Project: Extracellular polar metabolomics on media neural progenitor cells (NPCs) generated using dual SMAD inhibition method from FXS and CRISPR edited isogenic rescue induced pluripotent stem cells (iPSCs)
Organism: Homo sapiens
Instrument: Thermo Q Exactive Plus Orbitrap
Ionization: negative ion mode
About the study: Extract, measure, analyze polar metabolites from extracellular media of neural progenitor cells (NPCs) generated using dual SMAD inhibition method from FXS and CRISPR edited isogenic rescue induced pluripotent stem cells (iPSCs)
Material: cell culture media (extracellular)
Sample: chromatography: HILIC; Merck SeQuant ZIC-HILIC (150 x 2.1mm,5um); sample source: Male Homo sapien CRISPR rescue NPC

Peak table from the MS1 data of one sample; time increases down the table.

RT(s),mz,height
648,253.914,5.0e5
650,96.949,1.4e5
650,154.959,9.0e4
650,166.017,6.6e4
651,98.963,6.9e5
651,93.033,5.6e5
651,94.976,1.6e5
651,216.896,1.2e5
651,259.839,7.5e4
653,175.936,7.7e5
653,97.958,7.3e5
653,118.941,3.5e5
653,314.863,2.5e5
653,156.926,2.4e5
653,236.883,2.1e5
653,176.941,2.1e5
653,136.939,1.9e5
653,196.931,1.8e5
653,176.916,1.8e5
653,254.894,1.5e5
653,352.959,1.4e5
653,139.969,1.2e5
653,330.842,1.0e5
653,434.813,9.4e4
653,134.041,8.1e4
653,218.905,7.7e4
653,103.998,7.5e4
653,336.847,7.2e4
653,95.009,7.1e4
653,238.879,6.9e4
653,255.995,6.6e4
654,91.029,8.3e5
654,195.926,1.8e5
654,336.859,1.8e5
654,111.044,8.3e4
654,75.993,7.9e4
654,218.944,7.8e4
654,104.034,6.1e4
654,157.030,6.0e4
655,332.969,2.8e5
655,96.928,2.1e5
655,97.963,1.4e5
655,158.126,8.4e4
655,94.950,7.2e4
655,308.048,6.0e4
657,118.040,8.3e5
657,171.067,7.8e5
657,157.051,7.7e5
657,108.019,7.3e5
657,159.067,7.0e5
657,120.055,6.8e5
657,81.044,6.8e5
657,133.051,6.7e5
657,130.040,6.2e5
657,105.045,6.0e5
657,175.062,5.8e5
657,124.050,5.6e5
657,150.066,5.6e5
657,95.024,5.0e5
657,186.078,4.6e5
657,82.040,4.6e5
657,93.008,4.6e5
657,147.067,4.6e5
657,172.062,4.5e5
657,110.035,4.3e5
657,189.077,4.3e5
657,149.046,4.3e5
657,162.066,4.2e5
657,173.046,3.8e5
657,160.051,3.7e5
657,146.035,3.6e5
657,144.056,3.4e5
657,99.019,3.2e5
657,187.062,3.2e5
657,177.077,2.9e5
657,146.071,2.8e5
657,198.078,2.7e5
657,173.082,2.7e5
657,158.046,2.7e5
657,190.073,2.7e5
657,135.030,2.7e5
657,164.046,2.6e5
657,138.066,2.6e5
657,133.040,2.5e5
657,150.030,2.5e5
657,94.991,2.4e5
657,114.018,2.3e5
657,139.050,2.2e5
657,166.061,2.2e5
657,123.019,2.2e5
657,97.039,2.2e5
657,116.024,2.2e5
657,108.055,2.1e5
657,134.071,2.1e5
657,201.077,2.1e5
657,188.057,2.0e5
657,120.019,1.9e5
657,228.089,1.9e5
657,213.089,1.8e5
657,111.055,1.8e5
657,174.066,1.7e5
657,96.055,1.7e5
657,183.067,1.7e5
657,178.061,1.6e5
657,200.093,1.6e5
657,119.060,1.6e5
657,191.057,1.5e5
657,164.082,1.4e5
657,200.057,1.4e5
657,165.077,1.4e5
657,213.077,1.3e5
657,137.046,1.3e5
657,133.059,1.3e5
657,203.057,1.3e5
657,176.057,1.2e5
657,199.062,1.2e5
657,156.056,1.2e5
657,72.992,1.2e5
657,95.012,1.1e5
657,149.035,1.1e5
657,169.050,1.1e5
657,204.088,1.1e5
657,271.925,1.1e5
657,191.093,1.1e5
657,158.035,1.0e5
657,152.917,1.0e5
657,211.073,1.0e5
657,155.045,9.2e4
657,141.066,8.4e4
657,177.041,8.0e4
657,153.030,7.6e4
657,257.116,6.8e4
657,93.044,6.5e4
657,153.066,6.4e4
657,152.034,6.4e4
657,226.109,6.3e4
657,254.919,9.6e4
657,238.891,8.0e4
658,348.903,7.5e5
658,254.991,7.4e5
658,90.008,5.2e5
658,330.892,4.5e5
658,210.078,1.7e5
658,196.062,1.5e5
658,185.082,1.4e5
658,410.946,1.0e5
658,158.071,1.0e5
658,408.870,1.0e5
658,272.922,9.2e4
658,173.008,7.6e4
658,236.912,6.0e4
659,426.880,1.8e5
660,311.169,8.3e5
660,325.184,7.6e5
660,297.153,3.3e5
660,248.080,1.3e5
660,139.937,1.2e5
660,109.941,8.3e4
660,238.108,7.5e4
660,562.858,3.2e5
660,339.200,3.1e5
660,388.892,2.1e5
660,466.869,1.8e5
660,336.899,1.5e5
660,474.843,1.3e5
660,411.090,1.2e5
660,499.150,1.1e5
660,485.134,1.1e5
660,544.847,1.1e5
660,396.866,1.0e5
660,640.835,9.3e4
660,440.133,6.7e4
661,208.934,6.7e5
661,139.006,2.3e5
661,94.991,2.2e5
661,189.040,1.0e5
661,122.043,8.0e4
661,132.029,7.8e4
661,171.077,7.6e4
661,190.017,6.1e4
663,210.931,2.8e5
663,154.050,7.2e4
664,121.040,7.9e5
664,94.003,2.2e5
664,138.030,1.1e5
664,196.062,1.0e5
664,204.088,9.0e4
664,191.093,8.7e4
664,172.969,8.4e4
664,178.072,8.2e4
664,165.077,8.1e4
664,151.061,8.1e4
664,177.041,7.7e4
664,205.072,7.6e4
664,199.073,7.3e4
664,137.046,7.1e4
664,203.093,7.0e4
664,185.046,6.9e4
664,190.061,6.7e4
666,288.909,1.4e5
666,98.035,1.1e5
666,76.003,1.0e5
666,132.019,9.7e4
666,140.045,9.6e4
666,179.034,9.3e4
666,110.043,7.9e4
666,134.972,6.4e4
666,180.066,6.0e4
667,74.992,4.1e5
667,172.949,1.2e5
667,152.071,6.6e4
667,102.026,6.0e4
667,163.049,5.9e4
667,312.899,1.5e5
668,91.039,7.6e4
670,263.097,8.3e4
670,150.055,7.1e4
670,372.866,7.0e4
670,281.108,6.3e4
671,164.071,6.5e4
671,78.973,6.2e4
674,172.964,1.3e5
674,172.949,1.2e5
674,117.054,7.6e4
674,170.081,6.3e4
676,370.869,3.4e5
676,94.003,1.1e5
676,135.067,8.0e4
676,151.061,7.1e4
676,76.003,6.0e4
676,130.929,5.9e4
677,91.029,6.1e5
677,156.056,1.0e5
677,158.035,8.9e4
677,169.051,8.6e4
677,132.019,7.8e4
677,158.071,7.6e4
677,118.003,7.5e4
677,175.953,7.4e4
677,203.057,6.8e4
677,203.093,6.8e4
677,172.051,5.9e4
679,286.912,3.2e5
679,126.019,6.8e4
680,117.018,8.0e5
680,293.891,2.9e5
680,311.902,2.4e5
680,94.976,1.5e5
680,172.950,1.3e5
680,135.970,1.1e5
680,371.869,8.5e4
681,234.928,6.8e4
681,209.934,6.5e4
683,194.939,2.0e5
683,172.969,9.2e4
683,132.983,8.4e4
684,152.970,9.0e4
684,150.970,8.2e4
686,131.081,8.8e4
687,136.935,6.0e4
690,294.888,2.1e5
690,172.949,1.2e5
690,140.965,7.7e4
692,172.964,1.2e5
692,91.039,6.3e4
692,167.034,6.1e4
693,94.976,1.2e5
693,89.013,9.7e4
693,176.046,7.6e4
693,172.051,6.4e4
693,199.073,6.4e4
693,162.030,6.3e4
693,185.046,6.0e4
694,74.992,4.0e5
694,135.030,2.0e5
694,124.006,1.8e5
694,172.950,1.2e5
694,377.086,1.2e5
694,135.066,8.8e4
694,94.971,8.4e4
694,342.113,7.8e4
694,166.017,7.2e4
694,158.035,7.1e4
694,170.081,6.7e4
694,142.040,6.3e4
694,195.051,6.1e4
696,153.055,7.1e4
696,123.901,7.0e4
696,131.044,6.9e4
700,172.949,1.3e5
700,134.041,6.8e4
702,172.969,1.0e5
702,140.045,8.2e4
703,162.959,6.3e4
705,94.992,2.9e5
707,94.970,7.4e4
709,212.937,1.0e5
709,158.035,9.4e4
709,312.850,1.3e5
709,320.851,7.0e4
710,240.871,5.7e5
710,238.870,4.1e5
710,234.872,3.7e5
710,237.091,2.5e5
710,315.849,1.3e5
710,317.849,9.5e4
710,314.848,7.7e4
710,137.060,6.1e4
711,236.870,2.3e5
711,239.871,2.2e5
711,318.848,1.8e5
712,237.871,3.8e5
712,94.992,3.0e5
712,242.873,2.3e5
712,316.848,1.5e5
715,74.992,4.2e5
715,94.976,1.5e5
715,172.950,1.2e5
715,180.957,1.0e5
716,134.972,9.2e4
716,75.993,6.6e4
718,94.992,3.1e5
718,76.990,8.6e4
718,111.044,7.1e4
718,172.976,6.4e4
719,172.965,1.1e5
719,102.027,6.0e4
720,252.930,7.9e4
722,364.889,8.3e4
725,172.969,1.2e5
728,142.040,1.0e5
728,203.093,8.7e4
728,151.061,8.4e4
728,213.078,7.1e4
728,170.046,7.1e4
728,199.073,6.0e4
729,148.961,8.9e4
729,134.017,7.6e4
729,181.050,6.6e4
731,134.959,1.3e5
731,114.027,8.4e4
732,133.050,5.7e5
732,138.030,1.3e5
732,146.054,1.2e5
732,172.969,1.2e5
732,147.029,1.1e5
732,132.019,1.0e5
732,137.071,7.4e4
732,182.046,7.0e4
732,153.030,6.8e4
732,100.003,6.5e4
732,84.019,6.3e4
733,94.003,1.4e5
733,171.941,8.3e4
736,94.976,1.4e5
738,167.057,6.5e4
739,91.029,7.6e5
739,74.992,4.1e5
739,135.030,2.1e5
739,108.038,1.5e5
739,152.045,1.5e5
739,133.059,1.2e5
739,172.969,1.1e5
739,140.045,1.0e5
739,199.062,1.0e5
739,177.041,9.7e4
739,165.077,9.0e4
739,211.073,8.6e4
739,199.073,8.4e4
739,162.030,8.3e4
739,172.051,7.8e4
739,150.041,7.6e4
739,185.046,6.7e4
741,89.013,1.2e5
741,96.055,1.0e5
741,135.019,9.4e4
741,146.054,9.1e4
741,118.003,7.1e4
741,79.029,6.5e4
741,123.030,6.5e4
741,176.082,6.2e4
741,78.973,6.0e4
742,191.093,8.5e4
744,94.983,1.5e5
745,255.040,7.7e4
748,172.969,1.4e5
748,238.128,9.4e4
748,150.055,6.3e4
748,152.071,6.0e4
749,379.030,1.1e5
749,219.066,9.2e4
749,91.039,6.9e4
749,134.052,5.9e4
750,313.186,3.6e5
751,203.088,2.2e5
751,331.184,8.5e4
751,130.035,7.0e4
751,163.049,6.3e4
751,168.066,6.0e4
752,397.041,1.5e5
